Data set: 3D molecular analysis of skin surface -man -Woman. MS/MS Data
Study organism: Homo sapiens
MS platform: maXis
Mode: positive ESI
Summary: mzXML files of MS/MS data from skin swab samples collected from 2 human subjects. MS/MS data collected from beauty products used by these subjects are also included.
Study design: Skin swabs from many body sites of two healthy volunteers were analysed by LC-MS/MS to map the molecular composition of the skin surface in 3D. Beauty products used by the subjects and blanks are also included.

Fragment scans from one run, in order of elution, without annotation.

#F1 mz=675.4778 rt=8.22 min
m/z 264.933[567] 336.909[745] 336.953[701] 366.342[612] 404.907[582] 407.952[522] 455.241[626] 469.917[567] 499.266[686] 500.246[671] 536.865[552] 538.886[522] 543.497[954] 605.415[552] 609.814[894] 615.438[612] 637.601[894] 651.879[552] 655.582[626] 672.417[686] 672.936[701] 673.313[999].

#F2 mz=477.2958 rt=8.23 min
m/z 135.004[42] 153.004[55] 184.889[66] 358.772[34] 361.891[37] 395.240[38] 397.331[999] 398.335[275] 398.387[45] 399.353[51] 426.969[34] 430.273[31] 463.394[64].

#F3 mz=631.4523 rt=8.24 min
m/z 218.917[653] 226.947[500] 242.920[705] 266.181[538] 279.128[717] 303.816[435] 333.208[474] 446.945[487] 463.904[781] 498.920[487] 499.263[846] 499.294[615] 527.236[461] 561.361[589] 584.126[474] 588.043[628] 594.342[692] 598.394[576] 598.896[999] 618.067[589] 628.409[576] 628.906[794].

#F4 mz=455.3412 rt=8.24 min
m/z 150.995[255] 151.097[303] 240.270[379] 254.245[241] 267.052[338] 275.890[310] 294.890[248] 296.902[393] 330.783[179] 372.165[227] 375.349[999] 376.347[372] 377.369[310] 385.244[441] 409.412[262] 451.368[103] 452.472[241] 453.232[655] 453.328[241] 453.461[613] 453.773[296].

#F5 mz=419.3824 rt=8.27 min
m/z 123.134[241] 146.936[173] 149.016[235] 154.840[105] 177.107[194] 195.127[267] 226.951[293] 303.061[199] 352.894[204] 353.271[214] 354.009[199] 354.286[167] 354.316[146] 354.881[173] 360.281[188] 363.267[188] 378.301[209] 380.848[131] 381.298[256] 396.119[267] 417.150[256] 419.378[999].

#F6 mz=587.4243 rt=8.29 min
m/z 158.965[962] 217.116[962] 288.967[611] 315.006[611] 353.316[555] 381.298[573] 391.046[573] 411.928[925] 414.983[666] 418.008[666] 448.861[592] 451.825[629] 482.458[518] 488.438[629] 500.250[592] 520.455[666] 539.676[795] 544.295[703] 554.860[666] 584.357[592] 585.315[999] 585.359[648].

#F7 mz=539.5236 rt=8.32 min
m/z 129.986[580] 142.934[505] 184.886[440] 240.229[634] 241.232[591] 268.263[978] 269.277[548] 302.957[515] 343.242[484] 375.280[537] 395.232[397] 397.244[440] 404.911[473] 427.874[494] 470.812[473] 492.810[451] 497.211[515] 535.971[397] 536.316[397] 537.266[494] 537.856[623] 539.525[999].

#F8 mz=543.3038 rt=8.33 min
m/z 132.984[271] 142.939[999] 175.072[347] 184.892[390] 230.982[372] 268.964[398] 270.992[728] 288.153[347] 336.918[279] 342.056[305] 367.287[279] 375.277[415] 409.911[339] 434.335[347] 440.342[330] 500.090[296] 507.795[339] 524.006[694] 540.485[305] 540.516[313] 541.356[356] 541.395[313].

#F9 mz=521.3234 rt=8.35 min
m/z 185.883[109] 270.981[150] 288.934[155] 320.862[130] 338.840[78] 382.309[104] 430.896[83] 439.184[86] 441.356[999] 441.899[72] 442.352[490] 442.417[153] 443.348[89] 443.389[124] 444.685[86] 453.226[98] 455.228[104] 494.654[141] 495.991[130] 518.333[132] 518.971[72] 519.280[92].

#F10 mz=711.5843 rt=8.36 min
m/z 158.967[212] 226.949[183] 287.113[164] 309.282[231] 338.921[201] 353.343[171] 367.280[272] 368.285[168] 382.290[183] 406.956[171] 420.791[224] 430.909[175] 543.305[198] 578.150[250] 610.305[205] 643.467[205] 691.405[179] 708.143[235] 708.477[809] 708.968[999] 709.458[291] 709.967[291].

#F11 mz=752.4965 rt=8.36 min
m/z 251.151[288] 277.926[322] 367.279[214] 368.292[239] 393.296[190] 399.269[205] 428.063[234] 430.904[239] 476.003[219] 495.048[229] 676.238[263] 683.897[205] 686.444[214] 687.909[214] 698.329[278] 701.240[214] 716.950[214] 748.521[234] 749.496[219] 750.030[244] 750.940[234] 752.485[999].

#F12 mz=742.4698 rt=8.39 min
m/z 168.939[187] 189.112[187] 264.923[196] 271.988[205] 367.288[187] 381.304[374] 381.333[278] 388.862[205] 535.147[214] 604.881[237] 605.894[187] 608.896[187] 706.836[210] 708.467[999] 708.966[511] 709.460[438] 709.971[356] 719.472[192] 730.745[342] 733.895[246] 740.784[201] 740.822[260].
